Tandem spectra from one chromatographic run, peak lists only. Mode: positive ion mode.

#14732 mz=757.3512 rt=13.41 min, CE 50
757.3547 [863], 1127.3391 [999]

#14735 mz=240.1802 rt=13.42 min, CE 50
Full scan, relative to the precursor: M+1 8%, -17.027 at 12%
72.3825 [725], 74.3859 [742], 89.5370 [768], 129.8207 [773], 157.2598 [872], 228.4401 [999]

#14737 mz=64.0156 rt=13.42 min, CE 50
41.4359 [999], 45.4221 [862]

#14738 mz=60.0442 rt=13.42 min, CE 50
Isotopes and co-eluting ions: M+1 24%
42.0338 [26], 43.0178 [389], 60.0443 [999]

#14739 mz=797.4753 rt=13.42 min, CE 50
598.8401 [772], 656.3506 [999]

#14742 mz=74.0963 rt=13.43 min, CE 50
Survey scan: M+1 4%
46.0651 [106], 74.0964 [999]

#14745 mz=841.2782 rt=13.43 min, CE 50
749.3996 [644], 767.4490 [999]

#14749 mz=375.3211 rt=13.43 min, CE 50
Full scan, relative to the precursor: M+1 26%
66.9853 [906], 113.0928 [999], 185.8310 [897], 243.1608 [868]

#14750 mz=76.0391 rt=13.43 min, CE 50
56.6048 [999]

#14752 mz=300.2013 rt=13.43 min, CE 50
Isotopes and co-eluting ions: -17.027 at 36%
62.4542 [925], 64.1730 [998], 76.6313 [971], 87.9998 [932], 168.7409 [999], 176.8087 [869], 204.8847 [862], 223.4397 [919]

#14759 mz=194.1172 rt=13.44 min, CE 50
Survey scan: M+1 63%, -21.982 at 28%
58.0652 [245], 95.8895 [64], 107.0494 [286], 135.0439 [999], 194.1176 [739]

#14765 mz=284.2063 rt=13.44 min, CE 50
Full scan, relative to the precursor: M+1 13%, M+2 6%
99.8638 [999], 116.8682 [782], 265.0802 [819], 282.1707 [780]

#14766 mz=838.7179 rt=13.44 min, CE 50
111.0951 [701], 266.3221 [686], 395.1130 [999], 721.8198 [987]

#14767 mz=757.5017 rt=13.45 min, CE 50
442.1449 [999]

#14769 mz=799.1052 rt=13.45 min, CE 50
411.4552 [646], 455.6340 [678], 796.1619 [999]

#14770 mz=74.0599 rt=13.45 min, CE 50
46.0651 [999], 74.0603 [67]

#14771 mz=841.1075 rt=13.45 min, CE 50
524.2485 [919], 590.3112 [700], 654.3588 [999], 831.8433 [799]

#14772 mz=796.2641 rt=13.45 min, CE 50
84.0807 [746], 86.0963 [453], 110.0714 [999], 119.1361 [311], 412.2165 [282], 778.4310 [285]

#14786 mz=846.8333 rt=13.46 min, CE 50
110.0712 [999], 120.0817 [335], 129.1027 [266], 210.8752 [169], 305.3772 [169], 339.9046 [158]

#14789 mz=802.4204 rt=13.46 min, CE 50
84.0808 [864], 110.0715 [999], 280.3309 [300], 498.4614 [391]

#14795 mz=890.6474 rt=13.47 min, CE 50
445.2152 [525], 467.1956 [586], 491.1460 [542], 497.2244 [579], 524.2511 [661], 654.3599 [999], 767.4354 [620], 820.4735 [559], 827.4649 [675]

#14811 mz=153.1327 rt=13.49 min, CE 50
49.2250 [40], 52.5660 [37], 89.0974 [999], 89.5582 [42], 96.2705 [38], 117.9398 [42], 136.1069 [167]

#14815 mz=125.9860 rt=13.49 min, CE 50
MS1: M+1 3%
72.8860 [467], 84.9594 [745], 108.0448 [999]

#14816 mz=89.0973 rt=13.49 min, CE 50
47.9297 [56], 59.0597 [89], 75.0526 [65], 89.0974 [999]

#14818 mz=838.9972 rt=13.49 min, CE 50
94.5621 [999], 251.3787 [765], 424.6794 [782], 560.2049 [945]

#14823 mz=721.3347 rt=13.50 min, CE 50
84.0445 [398], 84.0809 [573], 86.0962 [561], 110.0713 [999], 120.0805 [420], 133.8958 [373], 182.8307 [326], 217.1904 [348], 227.2061 [343], 249.7401 [354], 663.2538 [338]

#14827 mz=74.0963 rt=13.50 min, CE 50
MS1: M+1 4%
46.0651 [106], 74.0964 [999]

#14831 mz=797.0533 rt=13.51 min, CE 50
412.4169 [905], 481.7979 [837], 621.6804 [999]

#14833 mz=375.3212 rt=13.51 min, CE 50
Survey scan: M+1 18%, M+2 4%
150.9545 [839], 174.0856 [999], 179.9808 [800], 213.6855 [933], 219.5389 [916]

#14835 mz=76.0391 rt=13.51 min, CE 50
49.7725 [481], 76.0395 [999]

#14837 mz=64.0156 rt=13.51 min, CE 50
40.9860 [783], 41.4065 [939], 41.9647 [786], 51.5754 [999], 55.3894 [789]

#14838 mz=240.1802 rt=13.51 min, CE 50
50.5806 [784], 60.1349 [999], 65.9848 [884], 68.7570 [994], 79.7072 [943], 129.6889 [909]

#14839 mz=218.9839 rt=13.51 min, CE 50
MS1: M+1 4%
72.6559 [713], 94.3740 [851], 112.9813 [649], 121.5795 [753], 136.9325 [765], 154.9419 [999], 179.7425 [764]

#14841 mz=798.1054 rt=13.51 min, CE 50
84.0809 [600], 86.0965 [601], 110.0713 [999], 120.0808 [394], 134.0181 [390], 147.1139 [336], 519.2136 [388], 628.8505 [420]

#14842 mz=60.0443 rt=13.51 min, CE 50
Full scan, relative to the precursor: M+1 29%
42.0337 [14], 43.0178 [351], 60.0443 [999]

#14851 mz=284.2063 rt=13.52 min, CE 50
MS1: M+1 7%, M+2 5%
74.5226 [999], 117.1295 [824], 118.8867 [805], 191.9735 [894]

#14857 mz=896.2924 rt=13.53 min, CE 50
567.6921 [999], 757.5142 [947]

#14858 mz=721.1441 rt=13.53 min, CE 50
84.0809 [601], 110.0712 [999], 120.0817 [431], 189.9736 [332], 189.9954 [370], 380.7398 [368], 525.8182 [340]

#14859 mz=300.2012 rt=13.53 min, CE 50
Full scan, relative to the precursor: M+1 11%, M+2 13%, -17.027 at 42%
57.6434 [730], 60.4797 [784], 66.3349 [737], 89.0597 [999], 96.0671 [763], 98.4218 [792], 102.8606 [657], 109.3146 [730]

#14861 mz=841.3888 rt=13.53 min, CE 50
586.7945 [461], 592.3145 [466], 654.3595 [999], 655.3665 [559], 767.4493 [767], 819.4818 [510]

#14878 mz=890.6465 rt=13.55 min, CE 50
471.2361 [266], 553.3118 [543], 628.3498 [505], 654.3575 [737], 655.3676 [349], 661.3101 [299], 693.3955 [374], 750.4346 [432], 767.4494 [999]

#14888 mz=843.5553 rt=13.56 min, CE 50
420.9091 [843], 432.5017 [997], 438.1462 [852], 504.7083 [812], 586.7910 [791], 588.7184 [814], 633.8126 [835], 638.0461 [832], 656.4962 [820], 671.2822 [886], 724.0493 [977], 724.1988 [999], 770.9517 [847], 838.1078 [886]

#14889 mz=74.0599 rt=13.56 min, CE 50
46.0651 [999], 74.0602 [70]

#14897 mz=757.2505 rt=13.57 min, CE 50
540.8842 [999], 604.2368 [922]

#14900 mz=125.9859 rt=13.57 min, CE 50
40.4215 [431], 45.5678 [449], 53.1771 [446], 64.5871 [461], 65.0267 [500], 81.3591 [408], 108.0447 [999]

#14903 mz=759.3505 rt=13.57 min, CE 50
84.0807 [492], 86.0964 [458], 110.0714 [999], 120.0808 [337], 715.8849 [340]

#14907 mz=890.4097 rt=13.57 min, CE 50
425.2110 [503], 508.8820 [460], 595.3154 [440], 623.3057 [411], 654.3581 [872], 655.3688 [538], 726.3614 [549], 767.4456 [999], 826.6462 [509], 866.4749 [626]

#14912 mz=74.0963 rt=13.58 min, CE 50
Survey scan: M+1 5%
46.0651 [105], 74.0964 [999]

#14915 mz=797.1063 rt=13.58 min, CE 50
654.3529 [999], 761.7817 [739]

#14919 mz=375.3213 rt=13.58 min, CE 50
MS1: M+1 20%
65.0982 [904], 73.3657 [999], 178.4196 [829], 246.7881 [862], 307.8685 [856]

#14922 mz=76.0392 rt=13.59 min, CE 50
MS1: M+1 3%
63.6604 [358], 68.4298 [353], 76.0396 [999]

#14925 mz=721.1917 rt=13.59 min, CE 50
84.0809 [651], 86.0965 [565], 110.0715 [999], 120.0815 [447], 129.1024 [409]

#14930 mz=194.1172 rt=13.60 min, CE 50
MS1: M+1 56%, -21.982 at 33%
58.0651 [318], 107.0493 [205], 135.0440 [999], 162.8876 [65], 194.1174 [562]

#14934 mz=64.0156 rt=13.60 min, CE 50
42.7374 [930], 43.4437 [882], 53.1238 [885], 54.9123 [999], 60.6081 [850]

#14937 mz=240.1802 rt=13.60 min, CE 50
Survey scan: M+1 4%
52.3075 [776], 66.4608 [799], 70.0706 [937], 79.6023 [999], 135.2075 [815], 231.7420 [818], 238.5446 [870]

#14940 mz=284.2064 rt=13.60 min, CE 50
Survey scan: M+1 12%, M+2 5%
59.2598 [824], 75.9325 [747], 104.8151 [783], 117.8400 [799], 228.4264 [999], 274.4282 [772], 277.9032 [812]

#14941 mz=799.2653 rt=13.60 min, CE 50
578.8051 [999]

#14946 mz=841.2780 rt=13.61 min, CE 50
524.2511 [498], 553.3083 [517], 654.3594 [949], 767.4482 [999], 768.4503 [559]

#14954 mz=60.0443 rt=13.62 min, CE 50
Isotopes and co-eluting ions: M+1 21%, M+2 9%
42.0337 [18], 43.0178 [350], 60.0443 [999]

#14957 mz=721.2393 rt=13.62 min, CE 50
86.0967 [513], 110.0715 [999], 120.0811 [384], 154.0477 [298]

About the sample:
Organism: Homo sapiens (uninfected)
MS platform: Thermo Orbitrap Exploris 240
This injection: health: uninfected; material: red blood cells; time: 8 h; treatment: vehicle (DMSO); chromatography: HILIC; Atlantis Premier BEH Z-HILIC (100 x 2.1mm, 1.7um)
Dataset: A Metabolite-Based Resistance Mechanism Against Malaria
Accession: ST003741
